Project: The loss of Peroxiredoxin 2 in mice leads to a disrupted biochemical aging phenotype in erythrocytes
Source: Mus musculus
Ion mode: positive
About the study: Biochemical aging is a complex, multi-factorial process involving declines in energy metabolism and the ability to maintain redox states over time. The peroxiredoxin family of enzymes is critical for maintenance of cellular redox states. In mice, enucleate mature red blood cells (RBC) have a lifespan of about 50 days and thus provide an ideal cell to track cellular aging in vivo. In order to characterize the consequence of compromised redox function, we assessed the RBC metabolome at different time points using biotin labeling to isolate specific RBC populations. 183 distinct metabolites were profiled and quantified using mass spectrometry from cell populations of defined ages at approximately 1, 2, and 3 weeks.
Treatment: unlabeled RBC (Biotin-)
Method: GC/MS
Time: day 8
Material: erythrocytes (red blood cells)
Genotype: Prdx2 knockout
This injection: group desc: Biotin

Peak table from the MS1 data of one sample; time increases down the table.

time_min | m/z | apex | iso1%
3.55 | 54.2 | 2.9e5 | -
3.55 | 127.4 | 2.4e5 | -
3.55 | 129.2 | 2.4e5 | -
3.55 | 53.1 | 2.3e5 | -
3.55 | 139.6 | 1.7e5 | -
3.55 | 88.1 | 1.6e5 | -
3.55 | 96.0 | 1.3e5 | -
3.55 | 82.1 | 1.1e5 | -
3.55 | 112.0 | 1.1e5 | -
3.55 | 51.9 | 9.9e4 | -
3.55 | 154.1 | 9.2e4 | -
3.55 | 126.1 | 9.1e4 | -
3.55 | 132.3 | 7.8e4 | -
3.56 | 140.4 | 2.1e5 | -
3.56 | 117.0 | 1.8e5 | -
3.56 | 50.6 | 7.3e4 | -
3.56 | 79.3 | 7.2e4 | -
3.58 | 187.6 | 1.3e5 | -
3.58 | 91.1 | 9.1e4 | -
3.59 | 60.1 | 8.3e4 | -
3.59 | 88.1 | 1.0e5 | -
3.60 | 149.2 | 9.1e4 | -
3.62 | 105.1 | 2.5e5 | 9
3.62 | 91.0 | 7.0e4 | -
3.63 | 190.1 | 9.5e4 | -
3.63 | 143.0 | 1.0e5 | -
3.64 | 129.0 | 1.6e5 | -
3.64 | 67.1 | 1.1e5 | -
3.64 | 117.2 | 7.1e4 | -
3.64 | 145.1 | 1.6e5 | -
3.64 | 144.2 | 1.4e5 | -
3.64 | 205.9 | 1.0e5 | -
3.65 | 131.3 | 8.6e4 | -
3.65 | 55.1 | 3.5e5 | -
3.65 | 102.0 | 8.7e4 | -
3.65 | 146.0 | 8.1e4 | -
3.66 | 71.2 | 3.3e5 | -
3.66 | 187.8 | 1.6e5 | -
3.66 | 52.0 | 7.3e4 | -
3.67 | 157.4 | 1.3e5 | -
3.67 | 115.1 | 1.3e5 | -
3.67 | 114.1 | 7.3e4 | -
3.67 | 116.1 | 3.8e5 | -
3.67 | 173.3 | 1.4e5 | -
3.67 | 128.2 | 1.0e5 | -
3.67 | 101.1 | 9.5e4 | -
3.67 | 174.3 | 9.0e4 | -
3.67 | 156.1 | 8.5e4 | -
3.67 | 60.3 | 8.3e4 | -
3.67 | 98.2 | 8.2e4 | -
3.67 | 128.8 | 1.9e5 | -
3.67 | 100.1 | 1.8e5 | -
3.67 | 172.4 | 8.9e4 | -
3.69 | 83.8 | 1.6e5 | -
3.69 | 117.1 | 1.0e5 | -
3.69 | 269.0 | 7.5e4 | -
3.69 | 126.3 | 7.5e4 | -
3.70 | 205.1 | 4.1e5 | -
3.70 | 125.0 | 3.2e5 | -
3.70 | 179.1 | 3.0e5 | -
3.70 | 248.4 | 2.9e5 | -
3.70 | 264.3 | 2.7e5 | -
3.70 | 177.1 | 2.7e5 | -
3.70 | 120.1 | 2.6e5 | -
3.70 | 277.3 | 2.5e5 | -
3.70 | 119.1 | 2.3e5 | -
3.70 | 252.1 | 2.3e5 | -
3.70 | 203.1 | 2.2e5 | -
3.70 | 99.1 | 2.2e5 | -
3.70 | 285.2 | 2.2e5 | 16
3.70 | 103.1 | 2.2e5 | -
3.70 | 189.2 | 1.9e5 | -
3.70 | 234.9 | 1.8e5 | -
3.70 | 105.1 | 1.8e5 | -
3.70 | 190.1 | 1.7e5 | -
3.70 | 146.4 | 1.6e5 | -
3.70 | 204.1 | 1.3e5 | -
3.70 | 163.0 | 1.2e5 | -
3.70 | 104.1 | 1.2e5 | -
3.70 | 113.1 | 1.1e5 | -
3.70 | 176.1 | 1.1e5 | -
3.70 | 115.0 | 1.1e5 | -
3.70 | 118.1 | 9.5e4 | -
3.70 | 275.2 | 9.0e4 | -
3.70 | 180.0 | 8.6e4 | -
3.70 | 51.1 | 8.4e4 | -
3.70 | 236.0 | 8.2e4 | -
3.70 | 165.1 | 8.1e4 | -
3.70 | 127.1 | 8.1e4 | -
3.70 | 253.2 | 7.3e4 | -
3.70 | 124.4 | 7.0e4 | -
3.70 | 64.1 | 3.8e5 | -
3.70 | 206.1 | 3.4e5 | -
3.70 | 55.1 | 3.1e5 | -
3.70 | 54.1 | 2.9e5 | -
3.70 | 83.3 | 2.4e5 | -
3.70 | 248.0 | 1.5e5 | -
3.70 | 178.1 | 1.0e5 | -
3.70 | 112.1 | 9.7e4 | -
3.70 | 95.9 | 9.5e4 | -
3.70 | 81.1 | 7.3e4 | -
3.71 | 219.7 | 1.5e5 | -
3.71 | 224.2 | 8.4e4 | 27
3.71 | 262.3 | 8.3e4 | -
3.72 | 263.2 | 2.9e5 | -
3.72 | 175.1 | 1.7e5 | -
3.72 | 187.5 | 8.6e4 | -
3.72 | 174.2 | 8.0e4 | -
3.72 | 206.6 | 2.3e5 | -
3.74 | 146.4 | 7.2e4 | -
3.74 | 100.1 | 1.7e5 | -
3.75 | 96.1 | 8.6e4 | -
3.77 | 206.4 | 1.9e5 | -
3.77 | 103.0 | 1.2e5 | -
3.77 | 105.1 | 1.3e5 | -
3.78 | 78.0 | 1.4e5 | -
3.79 | 126.1 | 1.9e5 | -
3.79 | 187.8 | 1.2e5 | -
3.79 | 141.0 | 1.2e5 | -
3.80 | 189.2 | 7.6e4 | -
3.80 | 96.0 | 7.0e4 | -
3.82 | 68.7 | 2.6e5 | -
3.82 | 281.3 | 2.1e5 | -
3.82 | 57.2 | 1.1e5 | -
3.82 | 84.1 | 1.0e5 | -
3.82 | 145.1 | 7.0e4 | -
3.83 | 116.2 | 1.2e5 | -
3.83 | 131.1 | 1.1e5 | -
3.84 | 125.8 | 1.4e5 | -
3.84 | 133.1 | 1.0e5 | -
3.85 | 145.7 | 8.0e4 | -
3.85 | 187.6 | 7.4e4 | -
3.86 | 142.2 | 7.4e4 | -
3.89 | 181.9 | 2.3e5 | -
3.89 | 180.9 | 9.5e4 | -
3.89 | 125.1 | 3.0e5 | -
3.89 | 154.1 | 2.7e5 | 13
3.89 | 197.3 | 2.3e5 | -
3.89 | 170.0 | 1.4e5 | -
3.89 | 124.2 | 8.0e4 | -
3.89 | 113.1 | 3.5e5 | -
3.89 | 97.0 | 2.6e5 | -
3.89 | 114.1 | 2.4e5 | -
3.89 | 168.2 | 2.3e5 | -
3.89 | 106.1 | 2.3e5 | 14
3.89 | 51.1 | 2.1e5 | -
3.89 | 99.1 | 1.7e5 | -
3.89 | 96.0 | 1.6e5 | -
3.89 | 98.0 | 1.2e5 | -
3.89 | 50.3 | 1.2e5 | -
3.89 | 196.0 | 8.4e4 | -
3.89 | 148.9 | 7.4e4 | -
3.90 | 124.7 | 2.0e5 | -
3.90 | 196.8 | 1.3e5 | -
3.90 | 94.0 | 1.2e5 | -
3.90 | 166.8 | 1.1e5 | -
3.90 | 141.1 | 1.1e5 | -
3.90 | 52.2 | 9.2e4 | -
3.90 | 65.0 | 8.9e4 | -
3.90 | 63.1 | 7.4e4 | -
3.90 | 120.1 | 2.8e5 | 16
3.90 | 105.1 | 2.6e5 | -
3.90 | 282.1 | 2.3e5 | -
3.90 | 193.1 | 1.2e5 | -
3.90 | 206.4 | 1.2e5 | -
3.90 | 283.1 | 1.1e5 | -
3.90 | 119.2 | 9.9e4 | -
3.90 | 103.1 | 9.0e4 | -
3.90 | 104.4 | 7.6e4 | -
3.91 | 280.6 | 1.7e5 | -
3.91 | 133.1 | 1.0e5 | -
3.91 | 265.3 | 8.3e4 | -
3.91 | 117.1 | 9.4e4 | -
3.92 | 146.5 | 1.3e5 | -
3.92 | 119.7 | 1.4e5 | -
3.93 | 126.3 | 9.2e4 | -
3.95 | 74.1 | 3.9e5 | -
3.95 | 76.1 | 2.6e5 | -
3.95 | 143.0 | 9.8e4 | -
3.95 | 131.1 | 9.3e4 | -
3.95 | 53.1 | 7.3e4 | -
3.96 | 206.6 | 1.8e5 | -
3.96 | 130.1 | 1.2e5 | -
3.96 | 101.2 | 7.8e4 | -
3.96 | 156.1 | 7.6e4 | -
3.96 | 171.4 | 7.1e4 | -
3.96 | 55.6 | 7.6e4 | -
3.96 | 221.1 | 7.6e4 | -
3.97 | 146.2 | 1.1e5 | -
3.97 | 66.1 | 9.7e4 | -
4.00 | 208.2 | 2.6e5 | 25
4.00 | 281.3 | 1.5e5 | -
4.00 | 251.2 | 1.1e5 | -
4.00 | 51.1 | 9.0e4 | -
4.01 | 191.1 | 1.4e5 | -
4.01 | 132.7 | 7.9e4 | -
4.01 | 280.8 | 1.2e5 | -
4.03 | 141.2 | 1.4e5 | -
4.03 | 125.2 | 9.5e4 | -
4.03 | 84.1 | 1.3e5 | -
4.03 | 55.1 | 1.3e5 | -
4.03 | 96.1 | 1.2e5 | -
4.03 | 57.1 | 1.2e5 | -
4.03 | 85.2 | 1.1e5 | -
4.03 | 148.7 | 8.1e4 | -
4.04 | 98.1 | 2.2e5 | -
4.04 | 124.1 | 2.0e5 | -
4.04 | 54.1 | 1.7e5 | -
4.04 | 156.0 | 1.3e5 | -
4.04 | 113.1 | 1.1e5 | -
4.04 | 68.3 | 1.1e5 | -
4.04 | 129.1 | 1.0e5 | -
4.06 | 248.0 | 3.8e5 | 17
4.07 | 204.9 | 7.6e4 | -
4.08 | 126.0 | 1.5e5 | -
4.08 | 143.4 | 9.5e4 | -
4.08 | 224.1 | 3.5e5 | -
4.08 | 192.2 | 3.5e5 | -
4.08 | 189.1 | 3.3e5 | -
4.08 | 71.1 | 3.2e5 | -
4.08 | 316.1 | 3.1e5 | 35
4.08 | 137.1 | 2.6e5 | -
4.08 | 261.3 | 2.6e5 | -
4.08 | 205.2 | 2.4e5 | -
4.08 | 172.2 | 2.2e5 | -
4.08 | 159.1 | 1.9e5 | -
4.08 | 120.0 | 1.9e5 | -
4.08 | 57.1 | 1.9e5 | -
4.08 | 87.1 | 1.7e5 | -
4.08 | 250.1 | 1.6e5 | -
4.08 | 105.1 | 1.6e5 | -
4.08 | 225.1 | 1.4e5 | 20
4.08 | 134.0 | 1.4e5 | -
4.08 | 193.1 | 1.2e5 | -
4.08 | 157.4 | 1.2e5 | -
4.08 | 136.1 | 1.1e5 | -
4.08 | 104.0 | 1.1e5 | -
4.08 | 269.2 | 1.0e5 | -
4.08 | 98.4 | 9.5e4 | -
4.08 | 179.0 | 8.9e4 | -
4.08 | 91.1 | 7.6e4 | -
4.08 | 113.1 | 7.5e4 | -
4.08 | 258.5 | 7.2e4 | -
4.09 | 265.3 | 3.3e5 | -
4.09 | 144.0 | 3.3e5 | -
4.09 | 178.1 | 3.1e5 | 8
4.09 | 260.8 | 2.9e5 | -
4.09 | 70.1 | 2.7e5 | -
4.09 | 99.2 | 2.3e5 | -
4.09 | 160.1 | 2.2e5 | 14
4.09 | 119.0 | 2.1e5 | -
4.09 | 196.1 | 2.0e5 | -
4.09 | 103.0 | 2.0e5 | -
4.09 | 118.0 | 1.8e5 | -
4.09 | 121.0 | 1.8e5 | -
4.09 | 130.0 | 1.7e5 | -
4.09 | 209.1 | 1.6e5 | -
4.09 | 191.1 | 1.6e5 | -
4.09 | 116.1 | 1.5e5 | -
4.09 | 260.0 | 1.4e5 | -
4.09 | 66.1 | 1.4e5 | -
4.09 | 85.1 | 1.4e5 | -
4.09 | 89.0 | 1.3e5 | -
4.09 | 55.1 | 1.2e5 | -
4.09 | 61.1 | 1.2e5 | -
4.09 | 52.1 | 1.2e5 | -
4.09 | 122.0 | 1.0e5 | -
4.09 | 155.0 | 1.0e5 | -
4.09 | 190.1 | 1.0e5 | -
4.09 | 60.1 | 9.9e4 | -
4.09 | 171.0 | 9.0e4 | -
4.09 | 141.3 | 8.8e4 | -
4.09 | 142.1 | 7.3e4 | -
4.09 | 129.0 | 7.2e4 | -
4.09 | 128.5 | 7.2e4 | -
4.09 | 97.2 | 7.0e4 | -
4.09 | 130.3 | 2.0e5 | -
4.09 | 206.5 | 1.6e5 | -
4.10 | 187.8 | 1.9e5 | -
4.11 | 102.2 | 8.1e4 | -
4.11 | 119.4 | 7.0e4 | -
4.12 | 210.3 | 1.0e5 | -
4.12 | 146.7 | 3.1e5 | -
4.14 | 191.1 | 1.6e5 | -
4.15 | 221.1 | 7.4e4 | -
4.16 | 295.1 | 3.3e5 | 32
4.16 | 204.9 | 8.1e4 | -
4.16 | 295.2 | 1.5e5 | -
4.16 | 206.2 | 1.0e5 | -
4.16 | 205.6 | 7.5e4 | -
4.16 | 71.3 | 7.5e4 | -
4.19 | 119.4 | 8.0e4 | -
4.19 | 133.2 | 9.7e4 | -
4.19 | 151.2 | 7.4e4 | -
4.20 | 318.2 | 2.8e5 | -
4.20 | 225.1 | 2.2e5 | -
4.20 | 105.1 | 1.2e5 | -
4.20 | 132.9 | 9.9e4 | -
4.20 | 221.2 | 8.0e4 | -
4.20 | 130.9 | 7.3e4 | -
4.20 | 226.1 | 7.0e4 | -
4.21 | 130.2 | 7.8e4 | -
4.21 | 146.1 | 7.1e4 | -
4.21 | 57.1 | 1.4e5 | -
4.21 | 85.1 | 1.0e5 | -
4.22 | 131.1 | 2.2e5 | -
4.22 | 70.0 | 1.0e5 | -
4.22 | 85.5 | 1.0e5 | -
4.22 | 116.2 | 9.2e4 | -
4.22 | 100.1 | 8.7e4 | -
4.22 | 55.1 | 8.1e4 | -
4.22 | 174.3 | 7.8e4 | -
4.22 | 187.8 | 9.0e4 | -
4.22 | 114.1 | 7.0e4 | -
4.23 | 189.1 | 1.0e5 | -
4.23 | 126.0 | 8.7e4 | -
4.23 | 282.2 | 7.9e4 | -
4.24 | 68.6 | 1.4e5 | -
4.24 | 172.2 | 1.1e5 | -
4.24 | 96.1 | 1.0e5 | -
4.24 | 187.4 | 7.5e4 | -
4.27 | 145.7 | 7.4e4 | -
4.30 | 84.0 | 1.4e5 | -
4.30 | 57.2 | 1.4e5 | -
4.31 | 295.2 | 1.8e5 | 28
4.32 | 206.3 | 2.0e5 | -
4.34 | 146.7 | 2.6e5 | -
4.34 | 99.6 | 1.2e5 | -
4.34 | 173.0 | 1.0e5 | -
4.34 | 125.7 | 7.0e4 | -
4.34 | 100.1 | 1.5e5 | -
4.36 | 130.4 | 3.8e5 | -
4.36 | 188.2 | 3.4e5 | -
4.36 | 144.2 | 2.3e5 | -
4.36 | 203.2 | 1.8e5 | -
4.36 | 143.4 | 1.8e5 | -
4.36 | 51.2 | 1.5e5 | -
4.36 | 151.1 | 1.3e5 | -
4.36 | 217.1 | 9.8e4 | -
4.36 | 202.4 | 9.6e4 | -
4.36 | 69.4 | 9.4e4 | -
4.36 | 204.1 | 8.8e4 | -
4.36 | 129.2 | 4.1e5 | -
4.36 | 57.1 | 3.9e5 | -
4.36 | 103.0 | 3.7e5 | -
4.36 | 70.1 | 3.6e5 | -
4.36 | 56.1 | 3.0e5 | -
4.36 | 60.1 | 2.9e5 | -
4.36 | 203.1 | 2.8e5 | -
4.36 | 175.1 | 2.4e5 | -
4.36 | 86.1 | 2.1e5 | -
4.36 | 218.2 | 2.0e5 | -
4.36 | 105.1 | 2.0e5 | -
4.36 | 85.1 | 1.5e5 | -
4.36 | 114.0 | 1.5e5 | -
4.36 | 53.0 | 1.5e5 | -
4.36 | 142.8 | 1.3e5 | -
4.36 | 113.1 | 1.2e5 | -
4.36 | 94.0 | 1.2e5 | -
4.36 | 176.2 | 7.9e4 | -
4.37 | 104.1 | 7.4e4 | -
4.40 | 86.1 | 1.7e5 | -
4.40 | 190.2 | 1.1e5 | -
4.41 | 193.1 | 1.7e5 | -
4.41 | 95.8 | 7.5e4 | -
4.43 | 205.1 | 8.8e4 | -
4.43 | 223.5 | 8.7e4 | -
4.44 | 169.7 | 7.1e4 | -
4.45 | 170.1 | 1.0e5 | -
4.46 | 187.6 | 2.1e5 | -
4.46 | 167.1 | 8.5e4 | -
4.46 | 145.9 | 2.9e5 | -
4.46 | 189.0 | 2.1e5 | -
4.46 | 145.1 | 2.0e5 | -
4.46 | 101.1 | 1.8e5 | -
4.46 | 176.2 | 1.2e5 | -
4.46 | 130.1 | 1.2e5 | -
4.46 | 60.1 | 1.1e5 | -
4.46 | 63.1 | 1.1e5 | -
4.46 | 88.1 | 9.9e4 | -
4.46 | 178.1 | 8.3e4 | -
4.46 | 219.0 | 7.3e4 | -
4.47 | 191.2 | 4.1e5 | -
4.47 | 59.1 | 3.6e5 | -
4.47 | 58.1 | 3.6e5 | -
4.47 | 71.1 | 3.5e5 | -
4.47 | 76.1 | 3.3e5 | -
4.47 | 69.0 | 3.1e5 | -
4.47 | 102.0 | 3.0e5 | -
4.47 | 131.1 | 2.9e5 | -
4.47 | 70.1 | 2.4e5 | -
4.47 | 177.1 | 2.2e5 | -
4.47 | 144.1 | 2.2e5 | -
4.47 | 87.1 | 2.1e5 | -
4.47 | 99.7 | 2.0e5 | -
4.47 | 133.0 | 1.9e5 | -
4.47 | 57.1 | 1.7e5 | -
4.47 | 287.2 | 1.6e5 | 29
4.47 | 107.0 | 1.4e5 | -
4.47 | 286.1 | 1.4e5 | -
